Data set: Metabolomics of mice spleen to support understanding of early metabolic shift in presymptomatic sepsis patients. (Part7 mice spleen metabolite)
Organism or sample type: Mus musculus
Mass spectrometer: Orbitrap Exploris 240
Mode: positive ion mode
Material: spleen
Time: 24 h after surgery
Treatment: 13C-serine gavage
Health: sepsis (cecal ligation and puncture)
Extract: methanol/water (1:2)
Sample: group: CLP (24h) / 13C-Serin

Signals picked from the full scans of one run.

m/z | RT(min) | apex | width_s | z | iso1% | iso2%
444.209 | 4.41 | 5.4e5 | 3 | 1 | 20 | -
119.049 | 4.41 | 5.3e5 | 3 | - | - | -
201.123 | 4.41 | 5.1e5 | 3 | - | - | -
302.219 | 4.41 | 4.0e5 | 3 | - | - | -
286.083 | 4.41 | 3.8e5 | 3 | - | - | -
222.144 | 4.41 | 3.1e5 | 3 | - | - | -
584.294 | 4.42 | 2.3e6 | 2 | - | - | -
147.044 | 4.42 | 8.6e5 | 3 | - | - | -
252.150 | 4.42 | 8.5e5 | 3 | - | - | -
507.991 | 4.42 | 6.7e5 | 3 | 3 | 80 | -
515.294 | 4.42 | 4.9e5 | 3 | - | - | -
204.063 | 4.42 | 3.2e5 | 3 | - | - | -
503.295 | 4.42 | 3.2e5 | 2 | - | - | -
187.108 | 4.43 | 2.5e6 | 3 | - | - | -
272.124 | 4.43 | 1.1e6 | 3 | - | - | -
134.081 | 4.43 | 1.1e6 | 3 | - | - | -
315.194 | 4.43 | 1.0e6 | 3 | 3 | 52 | -
271.140 | 4.43 | 7.6e5 | 3 | - | - | -
331.234 | 4.43 | 7.6e5 | 3 | - | - | -
227.102 | 4.43 | 5.4e5 | 15 | - | - | -
388.255 | 4.43 | 5.0e5 | 3 | - | - | -
144.066 | 4.43 | 4.4e5 | 5 | - | - | -
770.064 | 4.43 | 4.2e5 | 2 | - | - | -
472.288 | 4.43 | 4.2e5 | 2 | - | - | -
439.194 | 4.43 | 4.1e5 | 3 | - | - | -
223.075 | 4.43 | 4.0e5 | 3 | - | - | -
769.863 | 4.43 | 3.8e5 | 3 | - | - | -
116.071 | 4.43 | 3.7e5 | 11 | - | - | -
641.720 | 4.43 | 3.6e5 | 3 | 3 | 109 | -
590.370 | 4.44 | 1.7e6 | 3 | 2 | 72 | -
393.916 | 4.44 | 1.4e6 | 2 | 3 | 57 | -
361.245 | 4.44 | 9.2e5 | 3 | - | - | -
587.123 | 4.44 | 7.0e5 | 3 | 2 | 36 | -
737.354 | 4.44 | 7.0e5 | 2 | 2 | 74 | -
586.872 | 4.44 | 5.5e5 | 3 | 2 | 102 | -
346.181 | 4.44 | 5.1e5 | 3 | - | - | -
469.900 | 4.44 | 4.5e5 | 3 | - | - | -
279.677 | 4.44 | 4.4e5 | 3 | - | - | -
629.791 | 4.44 | 4.3e5 | 3 | - | - | -
641.887 | 4.44 | 4.2e5 | 3 | - | - | -
629.992 | 4.44 | 3.9e5 | 4 | - | - | -
104.053 | 4.45 | 2.4e6 | 3 | - | - | -
258.181 | 4.45 | 1.8e6 | 3 | 1 | 13 | -
219.098 | 4.45 | 1.6e6 | 3 | - | - | -
233.113 | 4.45 | 1.5e6 | 3 | 1 | 9 | -
158.154 | 4.45 | 1.0e6 | 3 | - | - | -
491.905 | 4.45 | 6.7e5 | 3 | 3 | 90 | -
159.076 | 4.45 | 3.3e5 | 3 | - | - | -
345.224 | 4.46 | 2.1e6 | 3 | 1 | 15 | -
276.119 | 4.46 | 8.5e5 | 3 | - | - | -
655.331 | 4.46 | 7.7e5 | 3 | - | - | -
618.880 | 4.46 | 3.9e5 | 3 | - | - | -
412.923 | 4.46 | 3.2e5 | 3 | - | - | -
430.241 | 4.46 | 3.1e5 | 3 | - | - | -
173.092 | 4.46 | 3.1e5 | 3 | - | - | -
222.656 | 4.47 | 6.7e5 | 3 | 2 | 23 | -
331.209 | 4.47 | 4.5e5 | 3 | - | - | -
614.396 | 4.47 | 3.8e5 | 3 | - | - | -
614.252 | 4.47 | 3.6e5 | 3 | - | - | -
258.108 | 4.47 | 3.4e5 | 3 | - | - | -
204.087 | 4.48 | 1.8e6 | 3 | - | - | -
236.113 | 4.48 | 1.3e6 | 3 | - | - | -
186.076 | 4.48 | 7.0e5 | 3 | - | - | -
258.095 | 4.48 | 4.4e5 | 3 | - | - | -
675.224 | 4.48 | 4.1e5 | 2 | - | - | -
562.854 | 4.48 | 3.6e5 | 2 | 3 | 82 | -
563.021 | 4.48 | 3.5e5 | 3 | - | - | -
637.163 | 4.48 | 3.4e5 | 3 | - | - | -
404.250 | 4.49 | 1.6e6 | 3 | - | - | -
260.197 | 4.49 | 1.2e6 | 3 | 1 | 12 | -
337.713 | 4.49 | 5.7e5 | 3 | - | - | -
186.124 | 4.49 | 5.6e5 | 2 | - | - | -
371.240 | 4.49 | 4.0e5 | 2 | - | - | -
675.424 | 4.49 | 3.6e5 | 3 | - | - | -
457.277 | 4.49 | 3.6e5 | 4 | - | - | -
307.083 | 4.51 | 3.1e6 | 3 | 2 | 26 | -
213.123 | 4.51 | 2.3e6 | 19 | 1 | 11 | -
613.159 | 4.51 | 1.7e6 | 3 | 1 | 28 | -
356.193 | 4.51 | 1.4e6 | 3 | - | - | -
331.234 | 4.51 | 1.3e6 | 3 | - | - | -
430.259 | 4.51 | 5.7e5 | 2 | - | - | -
308.087 | 4.51 | 5.4e5 | 2 | - | - | -
389.215 | 4.51 | 3.4e5 | 3 | - | - | -
667.076 | 4.51 | 3.3e5 | 3 | - | - | -
445.255 | 4.51 | 3.2e5 | 3 | - | - | -
249.108 | 4.52 | 2.5e6 | 3 | - | - | -
478.604 | 4.52 | 1.8e6 | 2 | 3 | 75 | -
289.150 | 4.52 | 7.7e5 | 3 | - | - | -
274.187 | 4.52 | 6.9e5 | 3 | - | - | -
717.403 | 4.52 | 6.3e5 | 2 | 2 | 85 | -
388.292 | 4.52 | 6.3e5 | 2 | - | - | -
342.699 | 4.52 | 3.0e5 | 2 | - | - | -
282.120 | 4.53 | 1.7e6 | 3 | - | - | -
213.134 | 4.53 | 9.0e5 | 3 | 2 | 22 | -
458.236 | 4.54 | 2.9e6 | 4 | 1 | 20 | -
375.224 | 4.54 | 8.0e5 | 3 | - | - | -
389.240 | 4.54 | 7.3e5 | 3 | 1 | 18 | -
649.084 | 4.54 | 4.6e5 | 5 | - | - | -
649.168 | 4.54 | 4.2e5 | 4 | - | - | -
649.000 | 4.54 | 4.1e5 | 4 | 3 | 86 | -
707.999 | 4.54 | 3.9e5 | 5 | - | - | -
246.145 | 4.54 | 3.6e5 | 3 | - | - | -
708.091 | 4.54 | 3.6e5 | 3 | - | - | -
599.310 | 4.54 | 3.5e5 | 3 | - | - | -
288.155 | 4.55 | 2.8e6 | 6 | 1 | 11 | -
659.839 | 4.55 | 4.5e5 | 3 | - | - | -
659.672 | 4.55 | 4.0e5 | 3 | 3 | 75 | -
468.601 | 4.56 | 3.3e6 | 2 | 3 | 72 | -
208.653 | 4.56 | 1.9e6 | 3 | 2 | 19 | -
290.171 | 4.56 | 9.8e5 | 3 | - | - | -
416.298 | 4.56 | 9.5e5 | 3 | - | - | -
244.129 | 4.56 | 7.9e5 | 3 | - | - | -
200.139 | 4.56 | 7.1e5 | 3 | - | - | -
245.113 | 4.56 | 7.1e5 | 3 | - | - | -
319.161 | 4.56 | 5.4e5 | 3 | - | - | -
675.217 | 4.56 | 4.7e5 | 3 | - | - | -
563.015 | 4.56 | 3.8e5 | 3 | - | - | -
562.848 | 4.56 | 3.6e5 | 3 | - | - | -
252.965 | 4.56 | 3.3e5 | 3 | - | - | -
173.092 | 4.56 | 3.2e5 | 5 | - | - | -
702.899 | 4.57 | 4.5e5 | 3 | - | - | -
675.418 | 4.57 | 4.2e5 | 5 | - | - | -
627.734 | 4.57 | 3.8e5 | 4 | - | - | -
684.710 | 4.57 | 3.7e5 | 3 | - | - | -
684.619 | 4.57 | 3.4e5 | 3 | - | - | -
408.189 | 4.58 | 2.6e6 | 3 | 2 | 44 | -
229.118 | 4.58 | 2.2e6 | 3 | - | - | -
290.135 | 4.58 | 1.6e6 | 3 | 1 | 13 | 7
761.453 | 4.58 | 1.6e6 | 2 | - | - | -
272.124 | 4.58 | 9.8e5 | 3 | - | - | -
143.081 | 4.58 | 9.0e5 | 3 | - | - | -
407.685 | 4.58 | 8.0e5 | 2 | - | - | -
334.701 | 4.58 | 4.5e5 | 3 | - | - | -
115.087 | 4.58 | 4.3e5 | 3 | - | - | -
620.126 | 4.58 | 3.7e5 | 3 | - | - | -
147.076 | 4.58 | 3.7e5 | 3 | - | - | -
619.876 | 4.58 | 3.1e5 | 3 | - | - | -
283.129 | 4.59 | 2.8e6 | 3 | 1 | 14 | -
310.140 | 4.59 | 2.7e6 | 3 | 1 | 14 | -
297.108 | 4.59 | 2.0e6 | 3 | - | - | -
346.172 | 4.59 | 1.3e6 | 3 | - | - | -
197.090 | 4.59 | 1.3e6 | 3 | - | - | -
249.108 | 4.59 | 1.0e6 | 3 | - | - | -
347.229 | 4.59 | 7.6e5 | 3 | - | - | -
374.240 | 4.59 | 7.4e5 | 3 | - | - | -
282.142 | 4.59 | 5.8e5 | 3 | - | - | -
284.122 | 4.59 | 4.6e5 | 3 | - | - | -
407.250 | 4.59 | 4.5e5 | 2 | - | - | -
392.221 | 4.59 | 4.4e5 | 3 | - | - | -
508.299 | 4.59 | 3.1e5 | 3 | - | - | -
277.182 | 4.59 | 3.1e5 | 3 | - | - | -
245.077 | 4.61 | 2.3e6 | 3 | - | - | -
86.096 | 4.61 | 1.7e6 | 7 | - | - | -
388.255 | 4.61 | 1.2e6 | 3 | 1 | 19 | -
461.272 | 4.61 | 7.0e5 | 3 | - | - | -
468.220 | 4.61 | 6.4e5 | 3 | - | - | -
215.139 | 4.61 | 5.8e5 | 3 | - | - | -
255.132 | 4.61 | 5.3e5 | 3 | - | - | -
649.598 | 4.61 | 3.6e5 | 3 | - | - | -
649.798 | 4.61 | 3.3e5 | 2 | - | - | -
340.198 | 4.62 | 1.4e6 | 5 | - | - | -
150.058 | 4.62 | 1.3e6 | 3 | - | - | -
112.051 | 4.62 | 6.9e5 | 3 | - | - | -
338.075 | 4.62 | 5.1e5 | 3 | - | - | -
540.986 | 4.62 | 4.7e5 | 3 | 3 | 107 | -
402.246 | 4.62 | 4.5e5 | 3 | - | - | -
331.198 | 4.62 | 3.6e5 | 3 | - | - | -
277.103 | 4.63 | 2.2e6 | 3 | - | - | -
90.055 | 4.63 | 1.3e6 | 3 | - | - | -
222.656 | 4.63 | 1.2e6 | 3 | - | - | -
259.092 | 4.63 | 6.9e5 | 3 | - | - | -
219.098 | 4.63 | 6.9e5 | 3 | - | - | -
241.080 | 4.63 | 5.1e5 | 3 | - | - | -
546.324 | 4.63 | 4.5e5 | 3 | - | - | -
130.050 | 4.63 | 4.1e5 | 3 | - | - | -
258.174 | 4.63 | 3.5e5 | 5 | - | - | -
332.076 | 4.64 | 1.0e6 | 3 | - | - | -
331.234 | 4.64 | 9.7e5 | 3 | - | - | -
292.151 | 4.64 | 6.5e5 | 3 | - | - | -
214.119 | 4.65 | 3.3e6 | 3 | - | - | -
215.103 | 4.65 | 3.0e6 | 3 | 1 | 11 | -
296.172 | 4.65 | 1.5e6 | 3 | 2 | 28 | -
261.090 | 4.65 | 7.2e5 | 3 | - | - | -
286.187 | 4.65 | 7.1e5 | 3 | - | - | -
630.197 | 4.65 | 4.6e5 | 4 | - | - | -
361.245 | 4.65 | 4.2e5 | 3 | - | - | -
244.171 | 4.65 | 3.8e5 | 4 | - | - | -
629.996 | 4.65 | 3.7e5 | 3 | - | - | -
564.665 | 4.65 | 3.6e5 | 3 | 3 | 91 | -
347.054 | 4.65 | 3.3e5 | 3 | - | - | -
216.124 | 4.65 | 3.0e5 | 3 | - | - | -
248.653 | 4.66 | 6.5e5 | 3 | - | - | -
304.150 | 4.66 | 5.1e5 | 3 | - | - | -
317.218 | 4.66 | 4.0e5 | 4 | - | - | -
261.109 | 4.66 | 3.3e5 | 3 | - | - | -
373.256 | 4.67 | 1.7e6 | 3 | - | - | -
506.955 | 4.67 | 1.5e6 | 3 | 3 | 98 | -
339.660 | 4.67 | 9.3e5 | 3 | - | - | -
282.142 | 4.67 | 8.8e5 | 2 | - | - | -
759.928 | 4.67 | 8.1e5 | 3 | 2 | 87 | -
